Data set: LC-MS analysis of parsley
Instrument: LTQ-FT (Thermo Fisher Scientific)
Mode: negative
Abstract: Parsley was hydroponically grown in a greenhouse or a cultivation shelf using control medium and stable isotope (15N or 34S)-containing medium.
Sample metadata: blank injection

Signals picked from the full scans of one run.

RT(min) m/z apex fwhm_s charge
6.74 690.944 1.3e3 55 -
6.74 552.752 1.1e3 33 -
6.74 1381.843 8.7e2 89 -
6.74 789.648 8.4e2 82 -
6.74 502.506 7.4e2 47 -
6.82 614.165 1.4e3 83 -
6.82 789.632 9.6e2 36 -
6.82 1381.820 9.1e2 29 -
6.98 307.856 2.2e3 100 -
6.98 356.830 7.1e2 106 -
7.21 235.926 2.2e3 25 -
7.21 690.944 1.2e3 18 -
7.29 552.731 7.0e2 12 -
7.50 235.926 2.2e3 21 -
7.50 614.189 1.2e3 11 -
7.50 552.772 9.8e2 18 -
7.59 190.928 1.4e3 84 -
7.59 614.173 1.0e3 41 -
7.59 789.650 6.8e2 20 -
7.89 235.926 2.2e3 13 -
7.89 336.859 6.9e2 72 -
7.93 614.150 1.2e3 13 -
7.93 552.738 1.1e3 29 -
7.93 690.912 1.1e3 14 -
7.93 1105.456 8.1e2 40 -
7.97 190.928 1.4e3 54 -
7.97 690.922 1.2e3 39 -
8.01 1381.810 8.5e2 34 -
8.20 281.950 7.8e2 18 -
8.25 614.139 1.1e3 31 -
8.25 690.904 1.0e3 31 -
8.41 614.173 1.1e3 29 -
8.45 190.929 1.1e3 46 -
8.57 614.165 1.2e3 28 -
8.57 690.937 1.2e3 27 -
8.57 789.631 7.9e2 20 -
8.67 690.944 1.3e3 49 -
8.71 614.183 8.0e2 6 -
8.71 1105.496 7.6e2 12 -
8.74 614.172 1.3e3 46 -
8.74 1381.845 8.5e2 33 -
8.81 235.926 1.9e3 9 -
8.85 552.737 8.8e2 18 -
8.92 614.149 1.0e3 20 -
8.97 690.956 7.8e2 16 -
9.00 190.928 1.1e3 32 -
9.00 281.950 9.8e2 149 -
9.00 789.651 7.9e2 10 -
9.00 502.507 6.8e2 61 -
9.04 285.908 1.0e3 106 -
9.04 552.751 9.9e2 15 -
9.08 614.181 8.0e2 23 -
9.14 235.926 1.9e3 20 -
9.14 690.934 1.2e3 13 -
9.27 614.158 1.1e3 18 -
9.27 690.925 1.1e3 15 -
9.27 552.743 9.9e2 21 -
9.27 1381.826 7.5e2 18 -
9.30 552.727 7.9e2 7 -
9.38 235.926 1.9e3 14 -
9.42 789.642 8.7e2 23 -
9.42 1105.489 8.4e2 20 -
9.50 614.178 1.1e3 19 -
9.50 552.757 9.8e2 62 -
9.62 235.926 1.3e3 13 -
9.67 690.930 1.0e3 40 -
9.67 190.928 1.0e3 65 -
9.67 552.748 9.4e2 85 -
9.97 235.926 1.3e3 35 -
10.09 789.640 8.0e2 77 -
10.14 235.926 1.5e3 48 -
10.30 1381.874 8.8e2 23 -
10.30 502.513 8.0e2 31 -
10.34 190.928 9.5e2 96 -
10.43 299.020 6.8e2 79 -
10.51 614.179 1.3e3 28 -
10.51 690.952 1.3e3 48 -
10.51 789.655 8.5e2 26 -
10.67 190.928 9.6e2 68 -
10.67 1105.466 7.2e2 20 -
10.72 614.154 9.0e2 25 -
10.84 614.177 1.2e3 12 -
10.96 552.741 1.1e3 31 -
10.96 480.494 7.1e2 184 -
11.01 235.926 1.0e3 25 -
11.05 690.935 1.1e3 45 -
11.05 552.749 9.2e2 18 -
11.09 235.926 1.4e3 48 -
11.18 285.908 1.0e3 96 -
11.18 299.020 7.0e2 78 -
11.23 1105.451 6.9e2 31 -
11.28 614.138 9.2e2 18 -
11.32 552.722 7.6e2 28 -
11.36 552.763 8.5e2 14 -
11.47 690.914 9.2e2 22 -
11.51 614.147 7.7e2 33 -
11.64 190.928 1.1e3 76 -
11.67 690.929 1.2e3 14 -
11.67 552.746 1.1e3 25 -
11.67 789.635 8.6e2 66 -
11.67 1105.472 7.3e2 43 -
11.71 235.926 1.3e3 69 -
11.83 789.646 8.3e2 31 -
11.95 614.185 1.2e3 17 -
12.03 614.162 1.2e3 63 -
12.11 552.748 9.5e2 39 -
12.32 235.926 1.1e3 82 -
12.41 614.152 1.2e3 25 -
12.41 552.742 9.7e2 52 -
12.41 285.908 8.0e2 92 -
12.41 299.020 7.4e2 74 -
12.41 502.493 7.1e2 15 -
12.53 690.940 1.1e3 20 -
12.53 614.171 1.1e3 13 -
12.53 190.928 1.0e3 73 -
12.53 552.755 9.1e2 21 -
12.58 614.144 1.0e3 15 -
12.63 552.728 7.3e2 21 -
12.71 614.187 1.1e3 21 -
12.71 552.771 8.9e2 18 -
12.84 614.167 1.3e3 34 -
12.93 387.114 1.5e3 13 1
12.93 614.177 1.2e3 34 -
13.15 690.945 1.2e3 63 -
13.15 190.929 8.4e2 19 -
13.24 235.926 1.2e3 35 -
13.60 614.173 1.3e3 19 -
13.64 502.511 7.4e2 90 -
13.69 789.652 1.2e3 52 -
13.69 331.932 1.1e3 154 -
13.69 1105.500 1.0e3 42 -
13.69 385.833 9.5e2 24 -
13.69 336.859 9.1e2 14 -
13.69 257.913 7.4e2 26 -
13.75 285.908 2.4e3 19 -
13.75 253.955 2.1e3 19 -
13.75 614.183 1.9e3 30 -
13.75 690.954 1.8e3 34 -
13.75 190.928 1.6e3 31 -
13.75 327.974 1.5e3 58 -
13.75 552.765 1.5e3 12 -
13.75 350.858 1.3e3 9 -
13.75 356.830 1.2e3 15 -
13.75 317.945 1.0e3 28 -
13.75 518.093 8.1e2 578 -
13.75 496.787 7.7e2 9 -
13.75 517.348 7.3e2 31 -
13.75 502.761 7.1e2 18 -
13.75 345.478 7.0e2 32 -
13.75 921.266 6.9e2 19 -
13.80 271.939 9.4e2 22 -
13.80 502.519 8.8e2 22 -
13.80 215.887 8.7e2 16 -
13.80 299.979 7.4e2 42 -
13.80 225.915 7.4e2 25 -
13.85 225.916 1.1e3 19 -
13.85 1125.888 1.1e3 30 -
13.85 552.744 8.1e2 42 -
13.85 309.913 8.0e2 19 -
13.85 789.631 7.6e2 19 -
13.90 690.934 1.1e3 16 -
13.90 1354.020 8.5e2 40 -
13.90 1348.941 7.3e2 39 -
13.95 307.916 9.9e2 21 -
13.95 1343.902 9.5e2 35 -
14.06 614.196 9.6e2 8 -
14.06 552.779 7.7e2 30 -
14.10 552.757 1.0e3 124 -
14.20 299.020 1.2e3 133 -
14.30 552.745 1.0e3 19 -
14.35 614.166 1.2e3 23 -
14.57 614.175 1.1e3 14 -
14.70 614.164 1.1e3 28 -
14.70 1105.482 7.9e2 44 -
14.70 1381.839 7.7e2 42 -
14.74 614.150 9.9e2 15 -
14.74 690.915 9.2e2 16 -
14.74 552.733 9.0e2 23 -
14.78 690.930 9.9e2 42 -
14.87 614.172 9.8e2 19 -
15.28 302.979 7.0e2 97 -
15.32 690.981 7.4e2 21 -
15.32 614.200 7.2e2 30 -
15.62 552.767 8.5e2 32 -
15.75 614.175 1.1e3 16 -
15.75 552.758 8.8e2 29 -
15.80 690.955 9.8e2 40 -
15.84 327.974 6.8e2 43 -
15.89 1381.874 7.6e2 24 -
15.89 235.926 6.8e2 36 -
15.93 614.158 1.0e3 23 -
16.06 690.926 8.5e2 32 -
16.10 552.755 8.2e2 36 -
16.15 690.939 8.9e2 13 -
16.15 235.926 8.4e2 40 -
16.37 614.143 8.6e2 19 -
16.37 690.912 8.6e2 21 -
16.53 552.770 8.7e2 34 -
16.61 614.197 7.7e2 13 -
16.65 690.952 1.1e3 72 -
